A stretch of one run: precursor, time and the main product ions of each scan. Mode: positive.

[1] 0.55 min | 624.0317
393.969: 29, 415.970: 22, 455.985: 20, 475.993: 25, 477.988: 52, 540.004: 128, 558.014: 46, 622.029: 1000, 624.031: 21

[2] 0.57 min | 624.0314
393.969: 30, 455.985: 25, 475.991: 27, 477.987: 47, 540.005: 107, 558.014: 40, 622.028: 1000, 624.031: 27

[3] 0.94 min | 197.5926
79.958: 141, 96.080: 217, 114.087: 163, 133.066: 139, 151.075: 314, 152.038: 424, 159.061: 246, 168.013: 285, 170.048: 380, 171.016: 144, 171.052: 168, 185.040: 153, 186.020: 1000, 188.057: 237

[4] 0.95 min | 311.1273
114.092: 670, 150.057: 513, 152.037: 529, 159.062: 988, 170.048: 536, 186.020: 303, 188.059: 348, 198.043: 1000, 198.094: 789, 216.053: 962, 234.065: 383, 281.094: 427, 299.103: 876, 300.108: 257

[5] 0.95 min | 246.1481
96.081: 89, 114.091: 164, 133.064: 204, 136.073: 856, 142.069: 272, 151.075: 1000, 152.038: 395, 152.078: 59, 160.080: 347, 170.048: 628, 171.052: 104, 188.059: 374, 199.112: 110, 206.069: 129

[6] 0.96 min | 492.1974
170.049: 160, 172.044: 1000, 190.055: 998, 208.065: 841, 265.121: 362, 266.030: 267, 283.131: 546, 284.042: 496, 285.128: 877, 301.143: 287, 302.051: 446, 303.138: 581, 379.115: 629, 397.124: 352

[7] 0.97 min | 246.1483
96.081: 76, 114.092: 89, 132.102: 56, 133.064: 127, 136.073: 622, 142.069: 222, 151.075: 1000, 152.038: 467, 153.071: 59, 160.080: 349, 170.048: 720, 188.059: 404, 199.112: 121, 206.068: 120

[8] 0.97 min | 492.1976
172.045: 1000, 173.048: 154, 190.055: 864, 208.065: 486, 265.123: 279, 266.030: 234, 283.130: 460, 284.041: 457, 285.128: 618, 301.141: 219, 302.052: 375, 303.137: 539, 379.113: 456, 397.125: 385

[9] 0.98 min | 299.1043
110.072: 109, 114.092: 173, 133.066: 106, 142.070: 415, 151.075: 1000, 152.039: 208, 160.079: 219, 168.007: 113, 170.049: 199, 186.011: 140, 188.057: 210, 231.021: 152, 283.129: 130, 299.106: 125

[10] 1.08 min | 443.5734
170.026: 281, 188.033: 315, 214.015: 602, 215.017: 230, 216.023: 195, 232.026: 358, 233.033: 227, 281.096: 495, 282.095: 454, 283.096: 394, 299.107: 626, 300.107: 1000, 301.107: 508, 328.105: 180

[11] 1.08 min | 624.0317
393.970: 33, 413.975: 20, 415.971: 25, 455.985: 24, 475.992: 31, 477.988: 64, 540.005: 128, 558.013: 37, 622.029: 1000, 624.033: 29

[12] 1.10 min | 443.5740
170.028: 195, 214.015: 204, 215.022: 152, 232.024: 334, 251.053: 183, 281.092: 338, 282.097: 585, 283.093: 469, 299.106: 637, 300.105: 1000, 301.104: 470, 303.100: 157, 327.103: 161, 328.102: 188

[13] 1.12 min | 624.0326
331.954: 22, 393.969: 31, 413.977: 27, 455.986: 28, 475.992: 32, 477.988: 54, 540.004: 123, 558.014: 43, 622.029: 1000, 624.033: 21

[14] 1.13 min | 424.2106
152.037: 82, 170.049: 78, 188.059: 75, 198.043: 953, 199.047: 81, 200.048: 25, 216.054: 1000, 217.056: 89, 218.053: 25, 234.065: 334, 265.121: 23, 311.128: 207, 312.126: 56, 329.136: 92

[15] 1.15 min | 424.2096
152.039: 40, 170.049: 109, 188.061: 58, 198.043: 952, 199.046: 71, 216.054: 1000, 217.056: 105, 218.057: 26, 234.064: 303, 235.068: 20, 283.134: 23, 311.126: 227, 312.129: 35, 329.139: 60

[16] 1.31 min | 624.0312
331.952: 22, 393.969: 40, 415.969: 24, 455.986: 29, 475.991: 31, 477.987: 58, 540.005: 128, 558.014: 46, 622.029: 1000, 624.032: 24

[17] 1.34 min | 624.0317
393.969: 29, 455.985: 28, 475.992: 30, 477.988: 46, 540.005: 125, 558.014: 41, 622.029: 1000, 624.033: 23

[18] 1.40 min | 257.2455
141.001: 186, 152.038: 111, 167.003: 111, 168.010: 221, 169.017: 174, 170.023: 1000, 171.026: 119, 186.017: 183, 187.025: 125, 188.035: 168, 193.023: 156, 196.007: 172, 200.116: 104, 204.028: 183

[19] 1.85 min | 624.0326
393.969: 37, 415.970: 23, 455.985: 27, 475.991: 33, 477.988: 57, 540.004: 116, 558.014: 42, 622.028: 1000, 624.032: 25

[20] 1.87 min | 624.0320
393.969: 30, 455.985: 26, 475.992: 35, 477.988: 47, 540.004: 120, 558.014: 45, 622.028: 1000, 624.031: 25

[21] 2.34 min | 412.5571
129.102: 350, 130.086: 138, 136.076: 1000, 147.113: 147, 155.117: 294, 185.127: 168, 187.107: 322, 193.096: 486, 221.091: 173, 258.144: 250, 276.154: 121, 279.096: 111, 336.117: 185, 384.259: 184

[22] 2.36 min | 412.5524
129.100: 358, 136.074: 1000, 147.110: 107, 155.116: 182, 183.109: 100, 185.125: 99, 187.105: 333, 193.094: 460, 221.087: 170, 258.139: 226, 276.149: 116, 279.090: 183, 336.111: 162, 384.252: 192

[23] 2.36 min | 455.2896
110.068: 142, 115.084: 198, 120.080: 131, 129.100: 239, 136.074: 1000, 143.080: 322, 157.131: 316, 175.116: 148, 185.127: 260, 187.101: 169, 193.094: 143, 209.099: 198, 280.135: 157, 304.153: 142

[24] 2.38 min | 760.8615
141.098: 139, 169.091: 379, 213.081: 171, 240.127: 438, 241.074: 249, 259.084: 141, 337.176: 141, 342.119: 1000, 343.122: 171, 360.128: 313, 413.154: 425, 431.163: 154, 444.231: 262, 612.314: 257

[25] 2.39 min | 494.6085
129.098: 834, 141.097: 254, 169.092: 630, 175.112: 600, 187.102: 1000, 215.096: 379, 227.103: 301, 230.141: 282, 281.142: 249, 386.165: 610, 439.254: 385, 456.278: 658, 457.280: 311, 471.251: 445

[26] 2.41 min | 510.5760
102.054: 235, 110.070: 985, 136.074: 1000, 173.089: 251, 175.116: 679, 201.083: 335, 209.099: 435, 266.119: 407, 269.120: 242, 304.156: 346, 337.191: 342, 365.187: 247, 417.237: 366, 488.274: 392

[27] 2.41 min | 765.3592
110.070: 908, 157.094: 256, 175.116: 449, 181.106: 305, 209.100: 399, 266.121: 366, 337.158: 304, 337.193: 427, 365.188: 810, 436.221: 463, 651.794: 324, 652.301: 421, 652.799: 249, 765.358: 1000

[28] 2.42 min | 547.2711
130.085: 216, 136.074: 602, 157.132: 1000, 158.134: 168, 185.124: 743, 186.126: 287, 187.106: 210, 193.091: 322, 256.163: 448, 276.151: 186, 278.107: 177, 279.091: 331, 336.115: 189, 393.133: 193

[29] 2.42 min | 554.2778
129.101: 141, 136.073: 224, 143.079: 165, 157.131: 1000, 185.125: 666, 187.103: 164, 193.093: 194, 221.087: 163, 256.160: 310, 258.141: 154, 276.151: 184, 336.112: 229, 375.215: 185, 407.146: 180

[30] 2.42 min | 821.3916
169.094: 277, 213.081: 210, 241.080: 247, 258.144: 268, 324.113: 177, 326.160: 181, 342.123: 1000, 343.125: 156, 360.132: 293, 413.162: 563, 431.168: 210, 472.265: 233, 605.794: 205, 640.357: 312

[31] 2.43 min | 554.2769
129.100: 164, 136.073: 360, 143.079: 181, 157.131: 1000, 185.125: 661, 193.093: 190, 214.115: 94, 256.160: 244, 258.139: 174, 276.150: 220, 279.091: 100, 336.112: 219, 375.216: 94, 407.148: 194

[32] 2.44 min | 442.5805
129.100: 1000, 141.100: 329, 143.042: 406, 143.115: 288, 169.094: 607, 175.116: 728, 185.052: 658, 186.084: 295, 195.036: 267, 230.072: 395, 238.113: 252, 271.172: 270, 298.133: 356, 439.257: 300

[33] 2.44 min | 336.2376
129.101: 1000, 130.084: 783, 143.116: 321, 147.110: 657, 152.140: 270, 169.166: 185, 171.109: 174, 197.163: 393, 214.189: 206, 222.071: 156, 224.172: 296, 260.192: 281, 282.180: 234, 317.212: 313

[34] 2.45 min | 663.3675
129.100: 169, 175.115: 210, 185.054: 120, 202.078: 212, 213.044: 183, 230.072: 1000, 230.144: 157, 231.076: 113, 242.144: 163, 315.160: 133, 343.156: 137, 439.257: 124, 456.283: 298, 663.364: 347

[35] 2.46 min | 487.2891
117.062: 147, 129.098: 1000, 145.056: 226, 147.107: 174, 173.122: 423, 185.124: 236, 201.115: 428, 242.177: 155, 244.121: 176, 255.114: 145, 272.152: 507, 275.199: 366, 343.186: 227, 388.277: 142

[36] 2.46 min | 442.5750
129.098: 951, 141.097: 517, 143.112: 371, 155.113: 563, 157.127: 618, 158.086: 372, 168.071: 331, 169.092: 623, 175.113: 1000, 185.049: 797, 213.042: 695, 230.067: 622, 238.111: 327, 439.252: 417

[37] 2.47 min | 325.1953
128.102: 113, 129.098: 981, 130.082: 91, 130.101: 118, 145.058: 92, 147.108: 112, 155.110: 137, 157.127: 179, 173.122: 1000, 201.118: 431, 226.110: 107, 244.123: 92, 272.151: 140, 275.198: 200

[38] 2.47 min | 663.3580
129.097: 500, 169.089: 278, 202.071: 421, 213.042: 293, 230.068: 1000, 230.141: 688, 231.071: 288, 242.141: 278, 249.116: 293, 300.162: 285, 457.281: 322, 492.288: 304, 622.011: 304, 663.353: 288

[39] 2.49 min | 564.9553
110.069: 1000, 129.097: 416, 130.083: 174, 138.063: 172, 147.109: 158, 178.129: 182, 209.086: 156, 223.148: 877, 226.114: 177, 242.142: 142, 244.122: 196, 251.142: 578, 531.284: 142, 564.950: 144

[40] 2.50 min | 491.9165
102.052: 149, 129.099: 682, 147.109: 250, 157.055: 225, 186.118: 187, 187.102: 149, 189.080: 205, 226.147: 161, 244.157: 1000, 272.078: 180, 283.130: 189, 290.090: 164, 396.211: 203, 414.220: 266

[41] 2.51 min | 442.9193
129.100: 199, 130.084: 108, 147.111: 133, 169.130: 131, 181.130: 119, 189.084: 407, 215.136: 148, 217.078: 657, 248.156: 447, 316.193: 107, 330.160: 232, 344.187: 1000, 345.190: 167, 441.238: 377

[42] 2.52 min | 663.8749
129.100: 714, 130.085: 230, 147.110: 396, 182.126: 144, 183.110: 195, 200.137: 195, 215.135: 126, 230.146: 175, 248.156: 792, 344.186: 125, 361.238: 154, 492.282: 165, 623.328: 143, 663.874: 1000

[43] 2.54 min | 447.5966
120.081: 271, 129.103: 484, 147.113: 254, 155.081: 255, 159.092: 232, 169.133: 239, 189.086: 661, 217.081: 658, 248.159: 249, 257.160: 257, 298.139: 328, 330.164: 547, 358.209: 1000, 359.210: 223

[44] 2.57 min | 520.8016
127.087: 1000, 129.101: 322, 155.081: 824, 169.133: 645, 175.118: 279, 197.128: 272, 217.081: 370, 248.159: 364, 252.132: 212, 284.161: 462, 298.138: 240, 330.165: 363, 395.192: 207, 413.202: 467

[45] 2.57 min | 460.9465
113.070: 226, 120.080: 391, 129.103: 1000, 136.074: 482, 143.117: 257, 147.113: 219, 155.080: 401, 159.075: 286, 171.112: 223, 198.086: 420, 201.125: 279, 260.196: 336, 268.164: 220, 311.172: 259

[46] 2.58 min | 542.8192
129.103: 164, 141.103: 470, 169.096: 921, 169.132: 182, 171.112: 193, 175.119: 372, 199.107: 385, 199.181: 1000, 227.104: 180, 227.176: 535, 268.165: 321, 270.145: 178, 328.220: 193, 374.165: 183

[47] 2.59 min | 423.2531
117.065: 164, 129.100: 458, 130.085: 270, 145.058: 234, 147.111: 466, 157.132: 210, 173.126: 1000, 185.126: 269, 201.121: 942, 260.193: 344, 272.156: 684, 331.229: 190, 343.193: 270, 402.263: 202

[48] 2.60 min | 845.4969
147.109: 67, 244.126: 76, 260.194: 67, 313.145: 105, 331.156: 89, 331.228: 182, 402.264: 140, 426.227: 56, 497.261: 62, 515.272: 84, 568.300: 56, 586.311: 137, 602.373: 56, 845.496: 1000

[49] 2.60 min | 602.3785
127.085: 828, 147.110: 505, 155.079: 840, 169.132: 491, 198.084: 504, 240.095: 336, 248.157: 828, 284.154: 366, 330.158: 428, 361.238: 346, 413.197: 657, 492.286: 1000, 492.786: 742, 526.280: 483

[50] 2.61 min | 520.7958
115.084: 334, 120.080: 562, 121.081: 362, 127.086: 1000, 129.100: 570, 155.078: 488, 169.132: 481, 187.106: 319, 188.068: 490, 195.111: 343, 230.112: 438, 249.120: 293, 284.157: 314, 413.194: 481

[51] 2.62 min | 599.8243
127.083: 482, 141.062: 350, 155.078: 677, 169.129: 445, 197.124: 351, 198.084: 325, 217.076: 356, 240.093: 350, 248.154: 732, 330.159: 439, 413.191: 484, 492.280: 1000, 492.779: 322, 526.273: 414

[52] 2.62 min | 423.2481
117.063: 268, 129.099: 720, 130.083: 271, 145.058: 370, 147.109: 353, 157.094: 224, 157.129: 296, 173.125: 1000, 185.124: 256, 201.118: 958, 204.129: 269, 260.192: 260, 272.154: 592, 331.226: 290

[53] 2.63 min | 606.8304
127.084: 521, 129.099: 293, 147.108: 307, 155.077: 1000, 169.128: 472, 173.085: 349, 217.076: 310, 240.095: 300, 248.154: 360, 330.156: 322, 413.191: 302, 492.281: 675, 492.783: 426, 526.269: 413

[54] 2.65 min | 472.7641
120.079: 190, 143.116: 237, 158.090: 212, 169.131: 572, 175.117: 346, 197.126: 207, 215.111: 169, 231.110: 254, 232.137: 247, 242.146: 300, 248.136: 180, 411.229: 243, 428.256: 1000, 429.258: 200

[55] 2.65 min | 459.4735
110.070: 1000, 120.079: 513, 129.101: 148, 130.084: 130, 136.074: 907, 147.111: 186, 162.100: 135, 166.059: 199, 207.121: 213, 212.116: 188, 235.115: 354, 237.120: 547, 257.136: 170, 285.129: 175

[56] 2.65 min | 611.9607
110.070: 316, 120.080: 187, 129.101: 118, 136.074: 236, 147.111: 147, 166.059: 167, 193.094: 136, 207.121: 106, 225.093: 108, 235.116: 269, 237.120: 1000, 238.124: 107, 246.177: 92, 265.115: 198

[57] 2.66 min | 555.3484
120.081: 538, 129.101: 922, 130.084: 1000, 136.075: 499, 147.111: 437, 200.134: 394, 218.145: 628, 225.170: 430, 301.153: 447, 355.272: 706, 383.268: 634, 468.358: 673, 496.356: 598, 555.345: 471

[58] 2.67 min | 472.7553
101.068: 289, 120.077: 268, 143.113: 282, 158.088: 265, 169.128: 888, 175.114: 503, 197.122: 341, 231.106: 354, 232.132: 308, 242.142: 415, 248.130: 299, 331.197: 240, 411.224: 233, 428.248: 1000

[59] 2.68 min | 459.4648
110.068: 1000, 120.077: 518, 129.099: 260, 130.083: 194, 132.077: 150, 136.071: 807, 159.087: 313, 166.055: 156, 169.128: 146, 199.100: 195, 212.111: 221, 227.098: 156, 235.111: 311, 237.116: 213

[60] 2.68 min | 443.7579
127.047: 322, 129.097: 400, 144.072: 448, 147.108: 605, 172.067: 461, 173.123: 923, 185.122: 291, 201.117: 948, 223.102: 351, 226.112: 317, 240.127: 292, 260.188: 465, 272.152: 1000, 331.220: 264

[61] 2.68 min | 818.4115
211.136: 263, 213.079: 390, 241.075: 197, 282.173: 361, 316.098: 212, 332.133: 227, 342.118: 1000, 343.117: 221, 360.125: 289, 413.152: 891, 431.161: 293, 444.231: 498, 612.315: 601, 613.311: 279

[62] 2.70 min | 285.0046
92.044: 126, 108.039: 1000, 109.041: 51, 130.009: 119, 132.006: 41, 156.002: 776, 157.005: 58, 157.997: 28

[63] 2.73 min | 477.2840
129.096: 136, 147.106: 176, 155.075: 712, 199.171: 897, 200.175: 120, 218.140: 226, 227.165: 440, 256.117: 196, 284.111: 1000, 285.113: 155, 300.141: 115, 331.218: 137, 369.195: 190, 397.190: 335

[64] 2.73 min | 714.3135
120.076: 654, 136.070: 583, 177.094: 327, 187.136: 1000, 205.087: 411, 215.129: 759, 221.082: 206, 280.116: 358, 317.169: 183, 332.093: 221, 368.141: 204, 435.210: 210, 500.191: 337, 714.313: 226

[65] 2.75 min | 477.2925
127.084: 137, 147.109: 204, 155.077: 678, 199.175: 913, 218.143: 232, 227.168: 439, 256.123: 145, 284.116: 1000, 285.118: 168, 300.147: 208, 331.225: 161, 369.201: 212, 397.197: 283, 468.229: 121

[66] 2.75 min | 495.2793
120.078: 1000, 169.091: 158, 175.114: 364, 186.117: 212, 215.133: 216, 219.144: 681, 233.159: 255, 243.127: 221, 244.086: 239, 247.139: 231, 271.167: 255, 343.149: 189, 357.167: 202, 484.273: 182

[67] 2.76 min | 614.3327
110.071: 253, 129.099: 300, 136.077: 292, 143.075: 298, 156.007: 435, 181.079: 400, 203.112: 277, 229.148: 279, 253.096: 250, 255.112: 452, 285.015: 616, 313.154: 1000, 329.146: 982, 341.146: 417

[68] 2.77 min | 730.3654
130.083: 354, 141.099: 1000, 147.110: 460, 169.092: 939, 173.123: 409, 183.143: 789, 211.138: 585, 240.127: 729, 282.174: 804, 297.147: 953, 368.218: 408, 418.257: 347, 674.327: 362, 730.363: 922

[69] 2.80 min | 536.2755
104.052: 230, 120.080: 651, 147.111: 148, 171.111: 142, 181.094: 154, 206.097: 533, 233.161: 198, 248.158: 303, 251.118: 1000, 252.120: 140, 279.113: 191, 282.141: 160, 349.203: 169, 446.254: 529

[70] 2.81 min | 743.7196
131.079: 356, 159.076: 542, 159.089: 586, 173.089: 335, 175.115: 402, 242.107: 418, 258.139: 335, 272.157: 377, 359.187: 387, 372.197: 406, 412.215: 722, 613.329: 354, 659.336: 1000, 660.338: 351

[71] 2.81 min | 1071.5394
120.077: 124, 248.162: 113, 251.116: 157, 279.109: 224, 280.115: 162, 348.130: 156, 392.194: 127, 428.244: 161, 446.256: 572, 461.215: 121, 479.237: 116, 495.198: 122, 593.320: 155, 1071.541: 1000

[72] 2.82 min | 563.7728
110.072: 377, 120.081: 287, 129.101: 180, 158.089: 167, 175.115: 238, 176.121: 165, 207.111: 1000, 208.116: 291, 235.106: 291, 243.080: 167, 277.117: 191, 279.115: 183, 304.152: 201, 329.147: 238

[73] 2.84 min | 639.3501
110.073: 284, 120.081: 318, 129.101: 325, 136.076: 495, 169.132: 501, 175.117: 391, 199.180: 824, 217.137: 554, 227.175: 1000, 245.134: 513, 277.151: 280, 326.242: 522, 327.135: 278, 397.310: 343

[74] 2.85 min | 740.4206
200.100: 214, 201.120: 245, 212.098: 1000, 280.160: 185, 296.191: 341, 297.192: 212, 299.168: 273, 317.177: 262, 325.181: 550, 385.237: 257, 453.239: 365, 524.274: 192, 641.355: 242, 726.404: 311

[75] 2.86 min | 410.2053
103.054: 87, 104.052: 269, 105.068: 98, 120.079: 1000, 121.082: 114, 130.064: 197, 132.079: 225, 158.094: 179, 203.117: 88, 206.096: 629, 207.101: 99, 251.118: 784, 252.123: 161, 279.165: 278

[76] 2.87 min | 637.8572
136.072: 322, 171.146: 204, 175.116: 137, 199.177: 792, 213.152: 134, 227.171: 1000, 228.174: 130, 229.113: 143, 235.141: 125, 251.121: 129, 256.143: 171, 326.240: 506, 385.180: 128, 404.215: 155

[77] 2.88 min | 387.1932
121.061: 110, 123.041: 208, 138.064: 182, 179.100: 166, 181.082: 330, 183.058: 920, 195.097: 102, 197.074: 187, 221.114: 121, 237.111: 106, 255.117: 1000, 297.120: 124, 311.137: 151, 387.192: 491

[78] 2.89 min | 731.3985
215.136: 990, 231.112: 689, 242.145: 880, 243.152: 455, 259.173: 421, 299.168: 477, 362.201: 531, 370.202: 762, 371.206: 399, 406.237: 463, 472.246: 509, 489.273: 401, 517.271: 1000, 731.397: 507

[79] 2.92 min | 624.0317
393.969: 29, 415.971: 23, 455.985: 26, 475.993: 29, 477.987: 57, 540.005: 122, 558.014: 43, 622.029: 1000, 624.032: 22

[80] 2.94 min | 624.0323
393.969: 26, 413.976: 20, 415.972: 21, 455.985: 26, 475.992: 30, 477.988: 46, 540.005: 120, 541.006: 22, 558.014: 39, 622.029: 1000, 624.031: 24

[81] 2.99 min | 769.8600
120.071: 382, 129.094: 125, 136.066: 143, 165.044: 150, 182.069: 328, 201.110: 253, 219.134: 550, 237.105: 134, 247.126: 684, 265.102: 222, 283.109: 1000, 284.110: 138, 390.178: 197, 543.762: 306

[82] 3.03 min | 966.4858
200.080: 337, 201.100: 496, 244.138: 667, 286.143: 242, 296.165: 1000, 313.151: 250, 314.169: 295, 325.149: 225, 357.210: 474, 385.201: 386, 453.197: 271, 513.245: 344, 623.282: 331, 726.334: 359

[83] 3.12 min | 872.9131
127.087: 189, 143.117: 277, 175.089: 376, 175.118: 253, 203.084: 462, 260.105: 1000, 261.107: 168, 302.153: 180, 345.194: 543, 373.188: 437, 451.229: 287, 564.312: 189, 793.381: 239, 872.911: 187

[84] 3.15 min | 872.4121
127.086: 210, 143.117: 270, 175.089: 405, 175.118: 224, 203.084: 449, 260.105: 1000, 261.107: 172, 302.152: 144, 304.158: 102, 345.194: 455, 373.189: 258, 451.228: 188, 564.312: 216, 793.380: 214

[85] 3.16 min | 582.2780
119.085: 181, 120.080: 650, 121.083: 245, 127.088: 281, 175.117: 326, 184.072: 1000, 185.078: 297, 203.083: 183, 230.077: 270, 260.104: 338, 287.107: 206, 287.137: 193, 451.226: 325, 564.308: 331

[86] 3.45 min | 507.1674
133.064: 800, 134.067: 398, 189.022: 741, 207.032: 848, 225.041: 556, 226.044: 251, 243.053: 1000, 259.088: 198, 265.131: 236, 265.154: 219, 282.069: 232, 339.093: 251, 357.094: 238, 375.107: 524

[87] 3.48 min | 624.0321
393.969: 30, 413.976: 20, 455.985: 27, 475.992: 25, 477.987: 49, 540.005: 124, 558.015: 41, 622.029: 1000, 624.032: 25

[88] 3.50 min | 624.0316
393.969: 31, 413.975: 25, 455.986: 28, 475.993: 32, 477.988: 59, 540.004: 131, 558.015: 49, 622.029: 1000, 624.031: 24

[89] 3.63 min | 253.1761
105.037: 83, 115.960: 214, 132.100: 90, 134.084: 77, 135.117: 104, 150.058: 104, 152.042: 92, 166.918: 108, 179.100: 74, 193.077: 89, 195.039: 83, 209.020: 74, 243.086: 86, 253.175: 1000

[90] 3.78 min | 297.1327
105.067: 131, 114.058: 93, 119.959: 129, 129.072: 100, 131.090: 93, 133.062: 385, 136.071: 157, 175.145: 103, 181.070: 101, 184.170: 1000, 185.172: 146, 203.043: 101, 224.109: 107, 243.061: 97

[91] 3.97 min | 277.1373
99.986: 112, 123.045: 94, 129.073: 97, 149.019: 173, 150.144: 89, 161.006: 120, 180.983: 109, 185.924: 100, 201.041: 94, 207.097: 110, 214.865: 94, 224.132: 92, 275.174: 103, 277.137: 1000

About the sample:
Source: Homo sapiens
Acquired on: maXis
Preparation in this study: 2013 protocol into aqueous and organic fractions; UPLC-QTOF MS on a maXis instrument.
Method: organic extract, maXis
Material: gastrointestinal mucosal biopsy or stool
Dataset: Human dataset
